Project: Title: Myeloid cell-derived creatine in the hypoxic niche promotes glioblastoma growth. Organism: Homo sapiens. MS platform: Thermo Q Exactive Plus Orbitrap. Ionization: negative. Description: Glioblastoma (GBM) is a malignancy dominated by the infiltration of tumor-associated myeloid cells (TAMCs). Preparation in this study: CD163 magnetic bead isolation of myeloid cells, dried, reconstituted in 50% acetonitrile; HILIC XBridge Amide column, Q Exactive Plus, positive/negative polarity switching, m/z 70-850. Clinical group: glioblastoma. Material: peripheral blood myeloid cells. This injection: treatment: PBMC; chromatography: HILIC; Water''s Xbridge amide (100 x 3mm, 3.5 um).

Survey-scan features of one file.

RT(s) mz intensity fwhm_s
703 390.953 6.6e4 42
703 122.033 5.0e4 59
703 154.948 4.3e4 20
703 126.056 3.2e4 38
703 254.968 2.8e4 34
703 215.015 2.3e4 16
703 120.017 2.3e4 26
703 123.056 2.3e4 12
705 119.070 9.5e4 57
705 118.899 4.4e4 16
705 140.842 3.8e4 16
705 136.892 3.8e4 26
705 157.123 3.4e4 30
705 144.030 3.2e4 30
705 294.961 2.5e4 20
705 398.032 2.4e4 18
705 360.990 2.2e4 12
707 94.981 2.2e5 63
707 145.051 4.4e4 51
707 166.984 3.8e4 44
707 133.992 3.6e4 44
707 328.959 3.4e4 28
707 165.067 3.0e4 20
707 269.212 2.6e4 38
707 295.026 2.5e4 18
707 154.037 2.5e4 36
707 101.819 2.2e4 18
707 241.031 2.1e4 24
709 141.012 1.6e5 28
709 662.104 9.5e4 8
709 115.004 7.9e4 53
709 293.029 6.6e4 26
709 342.999 5.9e4 10
709 157.087 4.8e4 52
709 119.026 4.4e4 50
709 185.082 4.2e4 44
709 220.971 3.5e4 26
709 92.026 2.7e4 55
710 172.830 7.9e4 24
710 131.035 7.3e4 53
